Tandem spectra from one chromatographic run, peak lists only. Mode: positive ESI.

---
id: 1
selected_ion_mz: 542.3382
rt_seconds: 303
mzs: [524.089,454.112,525.138,526.096,316.050,523.160,470.117,531.667,480.063,496.061]
intensities: [100,80,63,55,39,38,36,33,31,30]

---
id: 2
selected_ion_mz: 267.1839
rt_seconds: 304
mzs: [249.055,231.055,247.112,219.006,207.138,203.132,191.037,252.846,155.084,235.074]
intensities: [100,39,17,9,9,5,5,5,5,5]

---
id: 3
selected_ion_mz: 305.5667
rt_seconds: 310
mzs: [274.955,286.099,287.085,240.922,275.985,261.028,276.912,258.990,258.036,109.076]
intensities: [100,19,15,14,7,5,5,4,4,4]

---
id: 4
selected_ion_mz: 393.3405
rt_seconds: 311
mzs: [375.135,261.091,279.056,376.115,165.088,374.237,147.047,233.091,316.124,129.095]
intensities: [100,55,17,11,7,6,5,5,4,3]

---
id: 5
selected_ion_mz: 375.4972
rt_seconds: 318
mzs: [261.084,357.082,243.043,225.048,111.088,147.038,133.065,339.174,343.026,358.106]
intensities: [100,28,26,25,19,15,14,12,12,12]

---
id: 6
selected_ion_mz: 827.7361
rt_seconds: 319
mzs: [559.239,291.118,560.190,600.956,599.970,292.110,598.955,561.194,601.934,517.008]
intensities: [100,37,29,16,9,5,4,3,2,2]

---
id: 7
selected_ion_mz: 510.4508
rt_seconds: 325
mzs: [282.017,492.068,283.993,283.038,493.107,197.977,494.147,408.138,285.997,341.124]
intensities: [100,21,21,17,16,15,12,11,10,10]

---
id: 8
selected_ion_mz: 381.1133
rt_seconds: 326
mzs: [363.194,362.117,265.026,344.148,364.103,266.038,225.124,263.067,249.100,361.111]
intensities: [100,62,61,39,35,28,24,14,13,13]

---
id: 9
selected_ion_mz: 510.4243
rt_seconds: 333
mzs: [282.001,427.100,492.164,283.966,282.979,493.183,426.084,408.107,285.960,363.113]
intensities: [100,56,45,24,24,21,21,19,19,17]

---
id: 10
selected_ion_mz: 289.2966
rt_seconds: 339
mzs: [256.997,211.050,269.098,243.108,215.067,261.051,271.081,191.022,258.070,230.143]
intensities: [100,19,18,16,16,13,12,11,7,7]

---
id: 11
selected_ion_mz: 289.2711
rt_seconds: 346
mzs: [261.170,269.088,257.002,230.065,229.039,219.002,245.215,231.083,240.985,271.097]
intensities: [100,86,60,53,48,41,40,37,34,33]

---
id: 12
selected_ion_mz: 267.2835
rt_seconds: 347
mzs: [249.081,235.028,217.066,247.086,193.054,250.074,221.084,251.070,190.970,233.056]
intensities: [100,93,21,15,15,12,12,12,11,9]

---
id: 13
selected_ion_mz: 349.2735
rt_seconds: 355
mzs: [329.186,331.051,332.152,330.128,285.133,199.145,313.136,211.036,232.969,302.064]
intensities: [100,44,30,28,28,19,17,14,12,11]

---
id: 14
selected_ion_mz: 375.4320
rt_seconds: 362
mzs: [357.154,339.150,328.111,149.083,286.112,358.170,268.107,269.070,310.129,209.141]
intensities: [100,24,18,18,17,14,11,11,11,8]

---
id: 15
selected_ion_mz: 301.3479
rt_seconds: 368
mzs: [209.073,191.067,282.999,255.025,145.085,237.090,163.045,173.057,192.086,265.060]
intensities: [100,87,53,35,17,16,15,13,10,10]

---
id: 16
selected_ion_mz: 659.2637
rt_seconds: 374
mzs: [333.142,341.065,526.045,430.054,639.234,594.024,347.127,319.170,316.180,361.127]
intensities: [100,48,47,45,33,32,27,23,22,21]

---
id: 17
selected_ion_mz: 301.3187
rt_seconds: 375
mzs: [209.120,191.110,283.059,255.079,281.095,163.064,149.133,265.062,237.084,284.144]
intensities: [100,71,48,37,18,13,11,11,10,8]

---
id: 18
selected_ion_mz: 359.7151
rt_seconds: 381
mzs: [327.086,331.111,215.012,247.037,332.217,289.027,309.094,322.112,299.007,233.037]
intensities: [100,66,53,20,14,12,10,9,8,8]

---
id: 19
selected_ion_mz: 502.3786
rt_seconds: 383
mzs: [370.113,483.193,484.168,485.180,357.149,371.170,466.082,486.104,388.173,453.088]
intensities: [100,92,77,68,48,46,45,44,41,31]

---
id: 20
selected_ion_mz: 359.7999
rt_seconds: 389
mzs: [341.198,289.088,323.232,305.186,343.104,287.144,342.197,293.225,257.001,340.181]
intensities: [100,48,41,15,12,12,10,9,7,7]

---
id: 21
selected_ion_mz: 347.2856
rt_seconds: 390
mzs: [315.117,329.109,328.045,311.044,217.100,299.938,289.131,155.094,259.034,282.989]
intensities: [100,53,32,32,27,27,25,24,22,22]

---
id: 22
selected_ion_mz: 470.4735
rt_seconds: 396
mzs: [452.230,453.225,300.105,434.214,254.107,226.102,244.142,282.087,238.112,451.255]
intensities: [100,30,30,25,18,15,14,11,8,8]

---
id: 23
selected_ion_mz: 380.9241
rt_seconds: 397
mzs: [361.185,362.110,267.080,153.033,363.183,321.030,265.033,364.099,278.969,255.108]
intensities: [100,34,23,22,20,16,14,10,10,9]

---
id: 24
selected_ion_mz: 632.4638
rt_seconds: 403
mzs: [614.231,615.221,444.163,616.252,586.225,388.172,596.258,445.158,568.295,587.245]
intensities: [100,30,11,8,7,6,3,3,2,2]

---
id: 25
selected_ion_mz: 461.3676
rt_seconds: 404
mzs: [269.163,315.149,443.314,397.164,285.138,403.194,270.177,251.160,316.185,327.125]
intensities: [100,58,57,41,32,27,24,23,19,17]

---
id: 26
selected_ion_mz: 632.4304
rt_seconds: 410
mzs: [614.225,615.248,613.214,616.247,444.104,596.277,586.216,388.158,443.109,597.170]
intensities: [100,29,13,6,6,6,4,4,4,3]

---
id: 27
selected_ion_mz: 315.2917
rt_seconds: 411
mzs: [193.089,147.102,297.069,269.057,279.040,175.023,287.101,211.121,251.048,194.137]
intensities: [100,56,49,45,33,31,28,24,19,16]

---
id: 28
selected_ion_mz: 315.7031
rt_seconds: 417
mzs: [297.109,193.052,279.087,269.130,215.109,296.076,133.130,211.117,298.055,176.056]
intensities: [100,57,44,44,41,35,32,24,22,21]

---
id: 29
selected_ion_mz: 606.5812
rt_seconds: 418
mzs: [312.217,588.222,313.235,589.186,362.117,358.203,418.133,231.082,294.145,587.203]
intensities: [100,29,18,17,13,13,10,10,8,8]

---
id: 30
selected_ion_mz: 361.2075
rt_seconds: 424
mzs: [273.054,199.025,231.053,343.103,293.087,274.069,333.112,329.128,153.075,311.147]
intensities: [100,82,32,22,20,11,11,9,7,7]

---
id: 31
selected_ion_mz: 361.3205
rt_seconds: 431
mzs: [273.073,199.038,231.050,343.136,274.099,329.087,293.077,241.045,333.175,344.137]
intensities: [100,39,18,10,9,9,8,5,5,4]

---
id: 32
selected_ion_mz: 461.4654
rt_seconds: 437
mzs: [285.173,269.160,337.136,309.145,267.118,425.276,315.169,355.146,327.209,271.241]
intensities: [100,65,42,40,37,37,34,34,29,29]

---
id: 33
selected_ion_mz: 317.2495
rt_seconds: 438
mzs: [273.070,199.056,231.062,274.053,241.055,267.079,259.024,285.051,299.112,213.056]
intensities: [100,30,17,11,6,6,5,4,4,3]

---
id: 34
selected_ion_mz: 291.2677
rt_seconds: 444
mzs: [221.033,273.101,177.086,247.157,239.053,249.101,245.118,203.110,193.037,179.055]
intensities: [100,90,33,30,29,27,22,15,14,12]

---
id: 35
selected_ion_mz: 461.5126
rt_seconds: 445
mzs: [403.086,401.128,327.138,443.248,362.020,444.195,397.140,404.060,442.242,402.113]
intensities: [100,53,47,47,32,32,21,19,17,16]

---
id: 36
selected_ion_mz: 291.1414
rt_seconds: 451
mzs: [221.049,273.107,177.099,247.095,239.046,249.100,245.144,271.058,179.034,231.096]
intensities: [100,88,29,22,21,21,19,16,15,13]

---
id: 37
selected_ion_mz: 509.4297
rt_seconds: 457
mzs: [481.213,410.150,482.233,411.126,346.190,464.207,362.152,301.177,311.125,465.230]
intensities: [100,97,33,25,24,24,15,10,9,8]

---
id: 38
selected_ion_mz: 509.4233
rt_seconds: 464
mzs: [410.174,481.222,411.126,346.174,482.207,464.189,362.153,491.134,492.214,301.168]
intensities: [100,98,29,26,26,20,20,17,9,8]

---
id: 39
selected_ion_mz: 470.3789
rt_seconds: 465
mzs: [452.200,453.253,300.106,244.119,451.145,442.133,226.094,254.102,191.077,434.207]
intensities: [100,39,34,26,25,20,17,13,12,11]

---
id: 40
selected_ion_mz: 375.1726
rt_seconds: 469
mzs: [343.099,341.106,289.024,344.075,279.132,287.065,257.045,342.067,290.021,355.164]
intensities: [100,34,32,16,11,8,7,7,6,4]

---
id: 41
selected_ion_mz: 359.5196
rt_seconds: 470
mzs: [273.070,341.102,199.039,231.055,287.035,150.979,342.143,271.007,327.076,230.060]
intensities: [100,46,43,23,15,14,14,13,13,10]

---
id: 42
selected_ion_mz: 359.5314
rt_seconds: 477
mzs: [207.071,199.069,341.108,340.123,273.010,327.119,262.021,231.100,189.044,215.065]
intensities: [100,43,28,26,18,16,13,12,11,10]

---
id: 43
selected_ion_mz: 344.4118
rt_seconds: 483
mzs: [228.999,313.136,215.047,247.103,311.123,327.089,326.062,244.949,199.067,315.123]
intensities: [100,71,46,45,30,21,19,17,15,14]

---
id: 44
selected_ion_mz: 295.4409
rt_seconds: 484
mzs: [245.178,277.137,185.039,244.764,293.807,246.171,262.048,109.048,173.078,192.948]
intensities: [100,36,11,10,10,9,9,9,8,7]

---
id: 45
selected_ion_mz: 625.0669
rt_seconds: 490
mzs: [375.156,273.119,376.166]
intensities: [100,15,14]

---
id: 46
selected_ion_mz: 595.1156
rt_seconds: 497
mzs: [345.141,346.161,273.071]
intensities: [100,15,15]

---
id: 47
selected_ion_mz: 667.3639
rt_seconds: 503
mzs: [345.157,343.154,346.132,344.112,347.118]
intensities: [100,54,27,27,4]

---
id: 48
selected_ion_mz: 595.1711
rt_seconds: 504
mzs: [343.138,344.127,345.128,273.099,346.211,274.147]
intensities: [100,62,39,22,8,7]

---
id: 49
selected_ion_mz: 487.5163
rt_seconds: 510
mzs: [209.100,451.125,469.181,423.194,433.111,191.067,452.143,469.717,225.036,210.131]
intensities: [100,99,77,50,32,31,30,17,16,15]

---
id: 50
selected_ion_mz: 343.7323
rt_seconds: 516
mzs: [199.033,231.080,311.068,315.082,273.068,200.015,230.055,311.999,232.022,153.024]
intensities: [100,74,33,16,13,10,10,9,7,6]

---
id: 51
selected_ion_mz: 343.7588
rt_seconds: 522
mzs: [199.019,231.069,311.111,273.061,315.089,131.078,312.094,191.046,153.020,232.080]
intensities: [100,98,31,23,17,17,9,9,8,8]

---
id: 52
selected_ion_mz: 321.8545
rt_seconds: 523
mzs: [289.081,177.108,291.108,261.163,290.094,271.126,209.103,113.078,178.101,221.077]
intensities: [100,53,37,22,16,11,9,7,7,7]

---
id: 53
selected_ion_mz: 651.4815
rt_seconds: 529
mzs: [343.118,331.108,344.109,332.134,345.139]
intensities: [100,74,16,10,5]

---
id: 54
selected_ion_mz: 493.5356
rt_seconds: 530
mzs: [465.220,394.150,346.156,466.211,395.183,448.211,301.151,219.133,349.211,449.223]
intensities: [100,89,28,25,20,18,9,7,7,6]

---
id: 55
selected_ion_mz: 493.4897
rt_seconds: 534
mzs: [465.234,394.159,346.159,466.187,448.217,395.131,301.158,449.206,295.105,247.133]
intensities: [100,85,32,26,21,20,12,7,7,6]

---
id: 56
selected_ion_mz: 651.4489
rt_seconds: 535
mzs: [343.106,331.128,332.193,344.158,387.177,345.084,199.065,313.995,604.133,231.030]
intensities: [100,79,15,15,10,7,3,2,2,2]

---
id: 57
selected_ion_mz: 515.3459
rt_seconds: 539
mzs: [487.221,469.240,497.155,495.132,488.287,496.152,482.147,483.213,498.316,470.205]
intensities: [100,71,47,37,32,29,28,27,23,21]

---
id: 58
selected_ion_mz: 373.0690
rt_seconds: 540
mzs: [341.102,268.253,230.018,199.020,231.100,354.221,353.170,355.038,313.134,308.994]
intensities: [100,57,41,40,28,27,19,17,15,13]

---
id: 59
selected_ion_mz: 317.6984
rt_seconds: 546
mzs: [204.981,287.123,271.204,282.215,270.061,298.093,299.058,301.210,298.244,252.073]
intensities: [100,46,30,28,27,26,22,19,18,17]

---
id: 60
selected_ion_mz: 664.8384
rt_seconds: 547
mzs: [343.132,344.130,345.146,551.196]
intensities: [100,20,11,4]

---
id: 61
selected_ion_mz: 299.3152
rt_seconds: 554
mzs: [199.047,231.048,230.116,266.930,191.103,285.059,131.092,267.117,200.017,271.123]
intensities: [100,61,42,25,19,18,16,14,10,8]

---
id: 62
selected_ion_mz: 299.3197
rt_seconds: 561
mzs: [199.020,231.066,230.024,267.155,263.226,200.005,279.156,261.100,279.303,280.243]
intensities: [100,69,50,42,33,26,25,24,22,17]

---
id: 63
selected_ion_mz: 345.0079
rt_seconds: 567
mzs: [313.093,301.144,199.022,269.159,231.019,259.035,243.017,315.240,302.184,314.050]
intensities: [100,91,47,36,25,23,14,14,13,13]

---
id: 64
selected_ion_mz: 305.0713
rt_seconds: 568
mzs: [235.028,127.095,212.212,205.049,273.084,223.055,176.948,109.133,203.025,285.331]
intensities: [100,96,70,69,63,53,17,14,14,13]

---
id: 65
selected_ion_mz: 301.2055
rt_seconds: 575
mzs: [199.023,231.054,191.051,213.105,230.045,131.069,200.017,159.090,214.022,269.996]
intensities: [100,82,18,12,11,10,9,9,8,6]

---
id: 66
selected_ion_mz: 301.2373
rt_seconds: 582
mzs: [199.041,231.032,131.120,191.125,230.037,268.981,200.047,219.984,281.117,267.059]
intensities: [100,53,11,7,6,6,5,5,3,3]

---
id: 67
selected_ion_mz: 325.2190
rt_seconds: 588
mzs: [231.079,199.046,230.077,293.066,311.057,305.055,291.107,241.038,297.130,191.071]
intensities: [100,73,59,29,28,18,17,17,12,11]

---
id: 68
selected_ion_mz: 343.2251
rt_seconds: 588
mzs: [271.060,243.065,315.122,311.078,329.067,272.073,257.036,199.006,244.108,269.011]
intensities: [100,58,35,28,21,20,16,13,13,13]

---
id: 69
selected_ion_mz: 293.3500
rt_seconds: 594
mzs: [275.133,273.100,223.097,257.115,183.020,274.071,205.068,201.087,179.094,249.155]
intensities: [100,98,93,46,43,27,27,26,24,18]

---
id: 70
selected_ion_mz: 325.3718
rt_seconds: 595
mzs: [244.026,199.056,231.043,230.086,229.031,293.011,244.983,291.138,240.997,311.135]
intensities: [100,53,48,45,15,14,13,12,9,9]

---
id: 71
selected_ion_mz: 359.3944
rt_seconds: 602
mzs: [327.111,199.024,231.048,273.108,328.155,295.112,191.021,169.117,199.977,230.087]
intensities: [100,37,33,26,24,8,6,4,4,3]

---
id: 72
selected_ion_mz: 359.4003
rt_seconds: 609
mzs: [327.158,199.017,231.051,273.114,328.129,295.079,200.043,191.053,232.088,169.056]
intensities: [100,42,19,16,15,9,6,6,3,3]

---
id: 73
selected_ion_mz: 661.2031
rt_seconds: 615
mzs: [325.148,359.159,453.165,326.129,454.177,455.186,629.122,343.131,471.156,360.107]
intensities: [100,34,30,12,6,6,5,5,4,4]

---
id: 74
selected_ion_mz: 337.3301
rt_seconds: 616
mzs: [305.094,235.075,323.116,127.067,304.377,205.030,273.116,203.083,236.111,306.173]
intensities: [100,51,19,15,7,5,4,3,3,3]

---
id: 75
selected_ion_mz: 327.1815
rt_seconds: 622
mzs: [231.027,199.020,245.983,230.056,191.096,295.049,131.121,200.057,232.116,299.113]
intensities: [100,96,95,35,25,17,14,13,12,11]

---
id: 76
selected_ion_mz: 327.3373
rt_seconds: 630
mzs: [231.039,199.018,295.084,230.046,131.066,191.139,313.087,299.143,228.983,200.035]
intensities: [100,85,53,44,32,28,16,15,15,13]

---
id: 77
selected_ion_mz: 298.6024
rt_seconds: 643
mzs: [279.199,183.157,261.114,280.263,242.163,269.209,213.147,243.218,165.209,278.148]
intensities: [100,63,56,32,24,23,22,16,15,14]

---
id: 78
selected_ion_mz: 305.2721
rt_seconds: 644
mzs: [273.093,274.128,291.099,203.071,177.034,221.021,231.181]
intensities: [100,11,11,8,4,3,2]

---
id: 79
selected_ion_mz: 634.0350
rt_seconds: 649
mzs: [327.119,329.162,328.183,330.173]
intensities: [100,99,24,6]

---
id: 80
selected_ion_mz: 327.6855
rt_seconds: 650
mzs: [186.192,231.074,199.025,187.111,294.991,269.134,232.109,274.178,184.239,150.959]
intensities: [100,40,35,26,15,13,6,6,6,5]

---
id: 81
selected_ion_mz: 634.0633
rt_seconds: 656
mzs: [327.160,329.117,328.141,615.249,330.102,617.326,616.235,381.138,557.208]
intensities: [100,59,50,11,8,5,4,4,2]

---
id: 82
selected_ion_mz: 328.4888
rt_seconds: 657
mzs: [231.083,199.030,186.221,326.372,295.084,230.025,191.066,187.159,232.054,299.114]
intensities: [100,96,73,50,32,31,24,23,22,21]

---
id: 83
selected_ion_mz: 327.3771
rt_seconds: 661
mzs: [199.020,231.039,295.122,230.071,313.083,131.135,229.022,232.080,191.085,245.996]
intensities: [100,74,36,27,24,24,23,13,12,11]

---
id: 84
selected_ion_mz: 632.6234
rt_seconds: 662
mzs: [327.153,328.136,615.213,381.193,589.261,329.144,616.212,425.167,601.204,407.144]
intensities: [100,22,11,6,5,4,4,2,2,2]

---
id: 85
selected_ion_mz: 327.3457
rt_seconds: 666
mzs: [199.012,231.021,186.230,230.021,295.086,191.102,200.007,131.141,313.038,246.021]
intensities: [100,92,89,42,36,29,23,23,19,18]

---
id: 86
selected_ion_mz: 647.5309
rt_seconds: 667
mzs: [439.175,327.162,440.175,619.248,343.121,615.228,395.196,411.220,457.189,231.111]
intensities: [100,30,25,15,15,14,10,9,8,8]

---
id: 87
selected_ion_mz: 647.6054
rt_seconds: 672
mzs: [439.205,327.120,440.168,343.127,619.238,395.223,615.197,629.184,457.128,407.180]
intensities: [100,32,27,22,17,15,15,12,10,10]

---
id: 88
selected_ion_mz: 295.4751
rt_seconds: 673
mzs: [252.264,277.130,156.044,123.157,199.128,276.050,178.979,213.038,233.927,165.175]
intensities: [100,43,39,35,32,23,21,19,17,15]

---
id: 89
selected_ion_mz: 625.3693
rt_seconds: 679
mzs: [561.202,385.157,305.110,273.105,562.110,575.208,593.210,543.236,594.225,592.936]
intensities: [100,42,42,37,29,24,24,21,18,14]

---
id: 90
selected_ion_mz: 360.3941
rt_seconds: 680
mzs: [268.288,327.153,199.080,269.324,328.142,340.380,273.019,341.326,231.044,261.939]
intensities: [100,63,27,20,19,19,17,17,15,9]

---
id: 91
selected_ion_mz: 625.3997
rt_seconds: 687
mzs: [561.162,606.337,273.155,562.148,593.264,305.152,592.213,607.279,608.276,369.107]
intensities: [100,61,50,49,44,43,38,34,34,26]

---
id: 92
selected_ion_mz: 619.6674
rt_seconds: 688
mzs: [411.170,413.149,601.165,600.334,589.110,557.290,602.351,499.264,429.175,587.222]
intensities: [100,57,49,35,28,27,24,23,21,19]

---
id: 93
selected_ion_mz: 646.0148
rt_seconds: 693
mzs: [437.160,613.176,439.209,455.227,617.235,438.167,229.047,614.183,327.179,615.247]
intensities: [100,64,50,26,22,21,20,17,16,15]

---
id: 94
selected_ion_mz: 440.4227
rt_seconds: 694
mzs: [422.203,423.224,269.147,404.214,227.218,251.198,172.001,198.028,239.144,216.013]
intensities: [100,32,13,10,9,8,6,5,4,4]

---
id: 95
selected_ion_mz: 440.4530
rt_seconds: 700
mzs: [422.181,423.141,227.157,251.120,269.182,225.168,404.205,172.055,226.084,243.229]
intensities: [100,30,11,9,8,6,6,6,5,4]

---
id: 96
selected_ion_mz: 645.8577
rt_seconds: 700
mzs: [437.110,439.170,613.211,438.160,617.290,615.240,326.150,423.221,614.156,327.148]
intensities: [100,51,45,20,18,16,15,14,12,11]

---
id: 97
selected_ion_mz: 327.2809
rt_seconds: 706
mzs: [231.085,199.027,186.240,230.075,295.096,309.234,131.052,246.038,229.040,284.296]
intensities: [100,82,45,41,37,24,21,20,18,13]

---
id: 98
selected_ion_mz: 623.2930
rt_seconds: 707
mzs: [573.184,541.203,591.147,559.189,542.223,574.240,383.122,592.125,271.115,560.152]
intensities: [100,100,75,71,34,30,25,22,19,19]

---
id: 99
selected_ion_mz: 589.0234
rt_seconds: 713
mzs: [545.213,337.143,379.160,513.187,571.219,327.113,555.217,380.201,335.152,299.083]
intensities: [100,83,82,63,46,43,38,35,25,24]

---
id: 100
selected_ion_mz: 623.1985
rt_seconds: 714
mzs: [559.165,541.216,591.149,305.110,273.119,573.175,560.177,383.147,287.098,542.156]
intensities: [100,50,43,32,32,25,23,22,21,17]

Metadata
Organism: Fungi
Acquired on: amaZon X
Preparation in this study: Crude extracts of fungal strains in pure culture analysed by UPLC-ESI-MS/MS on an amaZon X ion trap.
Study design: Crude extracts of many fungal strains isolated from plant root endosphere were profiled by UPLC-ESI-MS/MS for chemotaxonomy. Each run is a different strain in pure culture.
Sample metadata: material: crude extract of pure fungal culture; method: UPLC-ESI-MS/MS, amaZon X; setting: root endosphere isolate
Study: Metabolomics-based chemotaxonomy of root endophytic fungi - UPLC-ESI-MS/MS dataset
